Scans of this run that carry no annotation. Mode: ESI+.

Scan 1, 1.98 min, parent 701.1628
164.086/49, 290.127/41, 359.072/48, 563.152/180, 564.152/72, 565.151/59, 607.141/431, 608.144/128, 609.141/178, 610.143/38, 643.118/35, 665.185/1000, 666.189/343, 667.183/401, 668.187/124, 701.161/567

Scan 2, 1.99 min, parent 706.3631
304.133/15, 312.110/33, 359.070/20, 417.221/27, 427.209/16, 428.209/7, 486.251/8, 563.151/28, 564.147/8, 565.147/58, 566.150/20, 567.142/8, 607.145/55, 608.145/22, 609.139/115, 610.142/37, 611.138/14, 645.117/8, 665.182/122, 666.190/59, 667.183/232, 668.186/74, 669.180/42, 670.191/10, 703.158/170, 704.163/104, 706.363/1000

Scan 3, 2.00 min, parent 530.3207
99.015/973, 100.083/115, 164.086/1000, 165.090/190, 224.149/148, 248.114/60, 262.133/69, 276.110/32, 277.177/99, 290.126/636, 291.131/91, 305.175/150, 403.218/99

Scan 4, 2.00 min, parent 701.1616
164.085/41, 290.081/31, 359.071/52, 563.150/160, 564.149/47, 565.150/78, 607.141/419, 608.145/123, 609.142/154, 610.151/44, 665.186/1000, 666.188/337, 667.183/430, 668.185/108, 669.180/38, 701.160/633

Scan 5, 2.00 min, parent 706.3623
304.134/16, 312.109/28, 359.069/16, 361.071/11, 397.207/10, 417.224/25, 427.208/16, 437.183/10, 563.155/27, 565.148/34, 566.151/17, 577.274/11, 607.137/65, 608.145/16, 608.324/12, 609.138/104, 610.141/33, 611.142/24, 644.005/15, 665.187/136, 666.188/57, 667.183/237, 668.183/90, 669.184/39, 670.192/11, 703.157/146, 704.160/87, 706.362/1000

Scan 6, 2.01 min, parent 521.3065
133.077/6, 136.048/11, 168.080/15, 193.077/6, 265.127/124, 266.134/12, 267.134/7, 279.145/183, 280.148/32, 321.207/25, 322.210/7, 341.251/8, 477.320/6, 521.306/1000

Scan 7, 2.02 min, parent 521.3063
136.050/9, 168.081/13, 178.103/7, 185.108/10, 265.127/82, 266.127/13, 279.144/162, 280.147/32, 321.206/11, 477.317/11, 521.306/1000

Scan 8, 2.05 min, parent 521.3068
109.075/7, 136.050/12, 161.070/6, 168.081/6, 265.129/135, 266.129/12, 279.144/180, 280.147/39, 281.150/8, 321.207/10, 341.092/6, 393.141/6, 477.319/16, 521.306/1000

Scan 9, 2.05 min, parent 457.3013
79.022/87, 91.024/79, 92.031/34, 95.020/49, 135.053/57, 136.052/415, 137.056/58, 168.081/1000, 169.085/123, 185.109/328, 319.194/34, 321.206/91, 323.221/100, 343.191/161, 344.194/42, 455.232/37, 455.283/703

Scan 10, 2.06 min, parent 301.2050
81.039/57, 91.024/66, 93.040/68, 105.042/63, 115.028/68, 117.043/136, 119.058/234, 121.075/70, 129.044/119, 130.054/69, 131.060/182, 133.075/80, 143.061/114, 145.078/1000, 146.082/118, 147.093/79, 157.080/82, 159.095/153, 161.112/139, 169.079/116, 173.112/94, 174.116/57, 181.080/57, 195.098/83, 197.113/107, 284.165/104, 299.188/347, 301.202/189

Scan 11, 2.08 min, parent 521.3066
105.040/5, 191.090/7, 265.128/121, 266.132/22, 279.145/162, 280.148/28, 477.317/8, 521.307/1000

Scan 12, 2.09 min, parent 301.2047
81.037/42, 91.024/122, 95.055/56, 105.042/93, 117.043/148, 119.061/75, 129.045/56, 131.059/170, 133.077/65, 141.045/40, 143.059/47, 145.078/1000, 146.081/130, 147.095/83, 157.079/91, 159.094/120, 161.111/147, 169.080/92, 171.096/55, 173.111/91, 185.112/58, 187.126/51, 195.098/63, 197.113/141, 198.120/39, 284.163/71, 299.189/279, 301.203/68

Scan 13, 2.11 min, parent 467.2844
79.023/5, 105.041/16, 164.086/6, 168.080/6, 205.106/7, 234.132/6, 299.185/6, 305.089/6, 329.172/20, 331.190/107, 332.193/17, 333.202/9, 343.190/6, 345.207/119, 346.213/22, 371.120/6, 385.142/8, 400.255/10, 465.292/66, 467.284/1000

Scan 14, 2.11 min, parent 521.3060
105.042/7, 168.081/5, 207.099/5, 208.117/6, 265.127/92, 266.132/14, 279.144/159, 280.148/32, 477.315/16, 519.223/6, 521.306/1000

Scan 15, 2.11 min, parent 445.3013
136.051/598, 137.055/74, 153.081/147, 168.081/1000, 169.085/95, 185.109/542, 186.113/48, 307.191/48, 309.206/226, 310.208/60, 323.224/219, 324.229/35

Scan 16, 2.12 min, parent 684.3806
99.015/186, 164.086/1000, 165.089/116, 248.116/42, 262.130/100, 276.111/44, 290.127/840, 291.130/172, 417.233/148, 418.234/43

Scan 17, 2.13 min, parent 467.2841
329.177/25, 330.178/9, 331.189/101, 332.195/24, 345.205/128, 346.208/22, 465.293/19, 467.284/1000

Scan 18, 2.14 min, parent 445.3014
136.051/598, 137.055/61, 153.080/147, 168.081/1000, 169.084/105, 185.109/610, 186.111/61, 291.194/32, 307.190/70, 309.206/251, 310.210/48, 323.223/182, 324.226/54

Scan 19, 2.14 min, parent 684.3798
99.015/187, 164.086/1000, 165.089/99, 262.131/108, 290.127/835, 291.130/149, 417.232/168, 418.236/41

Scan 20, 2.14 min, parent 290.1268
99.015/469, 107.057/30, 149.061/77, 164.086/1000, 165.088/110

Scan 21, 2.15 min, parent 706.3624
282.076/12, 312.111/36, 344.131/5, 417.226/47, 418.228/8, 524.302/22, 542.238/10, 543.240/5, 608.333/11, 644.018/6, 706.362/1000

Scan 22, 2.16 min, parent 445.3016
136.051/621, 137.055/55, 153.080/123, 168.081/1000, 169.084/107, 185.109/519, 186.112/68, 307.191/87, 309.206/184, 310.211/37, 323.223/152, 324.226/34

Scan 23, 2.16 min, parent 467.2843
164.085/5, 329.174/53, 330.177/8, 331.190/90, 332.193/19, 345.206/122, 346.208/31, 465.287/16, 467.284/1000

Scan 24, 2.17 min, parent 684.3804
99.015/207, 164.086/1000, 165.089/106, 262.130/113, 290.127/851, 291.130/150, 417.233/155, 418.235/39

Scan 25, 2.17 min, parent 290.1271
99.015/619, 132.057/40, 133.061/35, 149.060/39, 164.086/1000, 165.089/128

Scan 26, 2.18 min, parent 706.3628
312.110/35, 313.114/7, 344.132/6, 417.222/40, 418.225/10, 486.249/6, 524.307/22, 525.307/8, 542.242/12, 608.322/8, 706.363/1000

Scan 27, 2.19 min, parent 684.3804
99.015/210, 164.086/1000, 165.089/116, 262.130/91, 290.127/767, 291.131/135, 417.232/136, 418.235/35

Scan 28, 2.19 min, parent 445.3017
136.051/624, 137.055/54, 153.079/125, 168.081/1000, 169.084/114, 185.109/547, 186.113/67, 307.191/116, 309.207/206, 310.210/34, 323.223/166, 324.226/34

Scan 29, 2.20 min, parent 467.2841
164.085/8, 329.172/58, 330.178/15, 331.189/88, 332.192/16, 343.190/24, 344.196/5, 345.206/115, 346.210/23, 465.290/31, 467.284/1000

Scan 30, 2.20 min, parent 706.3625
312.111/39, 313.116/9, 330.120/7, 417.223/57, 418.226/14, 524.307/22, 542.240/11, 608.324/10, 706.362/1000

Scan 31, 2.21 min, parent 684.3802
99.015/220, 164.086/1000, 165.089/122, 262.130/104, 290.127/738, 291.130/129, 417.233/123, 418.236/34

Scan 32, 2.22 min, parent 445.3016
136.051/576, 137.055/55, 153.080/125, 168.081/1000, 169.084/98, 185.109/508, 186.113/58, 307.190/87, 309.206/195, 310.210/43, 321.207/50, 323.223/145, 324.225/34

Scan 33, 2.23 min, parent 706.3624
215.068/7, 312.110/44, 313.112/7, 344.134/8, 417.223/49, 418.227/17, 524.308/23, 525.312/8, 542.242/14, 608.323/11, 706.362/1000

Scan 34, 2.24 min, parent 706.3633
198.041/6, 215.067/7, 225.054/8, 312.111/40, 344.134/6, 417.223/39, 418.225/7, 524.308/27, 525.315/5, 542.240/10, 608.327/9, 706.362/1000

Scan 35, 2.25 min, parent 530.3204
99.015/225, 128.081/66, 136.050/43, 156.079/44, 164.085/1000, 165.088/106, 168.079/43, 185.108/43, 210.130/133, 211.132/46, 248.113/45, 262.130/69, 290.126/431, 291.129/41, 307.189/31, 321.206/41, 417.233/46

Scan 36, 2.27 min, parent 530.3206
99.015/192, 128.082/65, 156.078/110, 164.085/1000, 165.089/61, 168.081/87, 210.129/122, 248.114/36, 262.130/66, 276.114/47, 290.126/353, 291.132/43, 321.206/58

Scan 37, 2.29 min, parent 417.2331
99.016/235, 119.059/30, 121.041/34, 149.060/40, 164.086/1000, 165.089/142, 168.079/32, 290.128/101

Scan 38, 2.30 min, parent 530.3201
99.015/365, 128.082/44, 156.080/71, 164.086/1000, 165.088/125, 168.081/59, 210.134/64, 243.122/36, 248.116/93, 262.131/56, 276.111/90, 290.126/358, 291.133/158, 321.208/123, 343.164/43, 403.220/54

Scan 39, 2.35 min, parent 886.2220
389.105/47, 424.093/55, 467.282/94, 593.076/24, 595.096/36, 746.225/30, 790.225/750, 791.226/331, 792.221/334, 793.226/122, 794.205/25, 826.202/211, 827.203/89, 828.199/117, 829.196/66, 830.200/28, 850.244/486, 851.243/226, 852.247/208, 853.240/90, 854.244/37, 886.222/1000

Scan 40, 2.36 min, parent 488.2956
105.041/83, 107.058/58, 168.082/95, 169.083/60, 185.080/69, 232.152/59, 237.203/49, 257.087/49, 292.173/108, 306.194/1000, 307.200/136, 357.200/59, 396.244/625, 397.246/180, 428.268/882, 429.271/279, 430.280/49, 488.295/701

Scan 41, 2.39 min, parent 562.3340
105.039/16, 178.104/52, 214.129/29, 238.126/22, 410.253/16, 416.304/58, 424.088/16, 426.226/15, 442.286/53, 460.308/18, 502.313/233, 503.311/52, 520.315/15, 560.410/18, 562.333/1000

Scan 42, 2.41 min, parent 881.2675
126.066/77, 171.985/37, 186.093/69, 196.024/67, 214.037/84, 367.033/54, 424.090/51, 519.015/40, 580.180/46, 591.078/68, 593.074/75, 595.092/50, 732.158/41, 746.233/39, 768.239/54, 790.223/1000, 791.226/146, 804.221/80, 805.222/57, 806.210/52, 826.200/312, 827.210/33, 850.245/633, 851.247/107, 864.237/124, 865.244/39, 866.237/83, 867.241/33

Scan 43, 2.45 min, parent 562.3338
105.040/18, 123.054/16, 178.101/46, 198.038/31, 238.130/24, 252.179/18, 306.195/23, 309.165/20, 345.187/19, 409.178/18, 416.306/37, 417.314/28, 442.286/72, 502.313/160, 503.314/36, 530.309/19, 562.333/1000

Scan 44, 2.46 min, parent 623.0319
289.932/55, 290.915/35, 331.945/92, 351.952/65, 373.957/40, 393.964/186, 413.971/110, 415.967/105, 455.982/163, 457.979/43, 475.991/186, 477.986/293, 540.004/836, 541.007/94, 558.016/267, 623.032/1000

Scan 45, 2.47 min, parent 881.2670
126.066/71, 171.986/38, 186.094/43, 196.024/67, 214.036/80, 367.034/31, 424.093/56, 519.017/32, 580.176/51, 591.078/80, 593.075/50, 595.089/41, 746.233/32, 768.240/36, 790.223/1000, 791.228/137, 792.187/31, 804.222/68, 806.219/64, 826.200/303, 827.209/36, 850.245/530, 851.247/78, 864.237/69, 865.241/36, 866.238/87, 867.241/32

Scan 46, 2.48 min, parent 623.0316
269.924/45, 287.936/37, 289.932/71, 290.915/38, 329.948/37, 331.944/125, 351.951/81, 353.947/47, 393.964/211, 395.960/38, 413.971/138, 415.967/126, 455.983/180, 457.980/63, 475.990/215, 477.985/338, 478.984/37, 540.004/912, 541.006/107, 558.015/295, 623.032/1000

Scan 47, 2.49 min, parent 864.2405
126.065/597, 171.986/515, 186.094/370, 196.024/850, 207.017/234, 214.036/1000, 367.033/492, 385.046/152, 483.040/138, 519.018/258, 521.017/156, 555.100/193, 580.179/357, 581.178/141, 591.077/534, 592.082/186, 593.076/364, 609.089/129, 696.180/258, 732.159/174, 768.242/469, 769.245/138, 770.241/209, 792.182/132, 804.215/427, 805.224/145, 806.215/341, 864.242/272

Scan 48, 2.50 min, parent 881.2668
126.066/51, 171.985/37, 186.095/65, 196.024/48, 214.037/58, 424.091/47, 519.016/35, 580.175/31, 591.076/60, 593.079/50, 622.185/30, 732.164/34, 746.229/33, 768.233/48, 790.224/1000, 791.229/157, 792.180/34, 804.218/65, 806.218/50, 826.202/282, 827.212/45, 850.245/510, 851.249/85, 864.237/92, 865.243/56, 866.236/80

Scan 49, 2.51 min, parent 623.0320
125.966/35, 269.924/41, 289.932/59, 329.949/37, 331.945/107, 351.952/90, 353.948/39, 373.956/40, 393.964/188, 395.961/36, 413.971/136, 415.967/119, 455.983/162, 457.979/49, 475.991/197, 477.986/322, 478.983/36, 540.005/882, 541.007/92, 558.015/272, 623.032/1000

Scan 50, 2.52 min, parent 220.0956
65.003/31, 92.019/355, 93.026/56, 115.028/495, 116.032/65, 128.037/851, 129.040/92, 136.827/127, 142.040/258, 143.049/1000, 144.053/97, 177.856/60, 178.056/34, 202.058/108, 203.068/117, 204.063/130, 205.071/144, 217.068/47, 218.080/98, 220.095/811

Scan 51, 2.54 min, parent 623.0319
125.965/36, 269.922/37, 287.936/39, 289.931/64, 291.927/40, 329.949/36, 331.945/111, 333.940/37, 351.953/91, 353.947/52, 373.959/39, 393.964/214, 395.960/37, 413.971/137, 415.967/122, 455.984/198, 457.979/59, 475.990/207, 477.986/353, 478.984/44, 540.004/910, 541.006/106, 558.015/299, 623.032/1000

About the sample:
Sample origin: Moorena bouillonii
Acquired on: impact HD
Sample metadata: extract: dichloromethane-methanol (2:1); setting: Guam; latitude and longitude as deposited: 13.44 N, 144.64 E; shrimp association: shrimp; material: cyanobacterial biomass
Dataset: Moorena bouillonii extracts
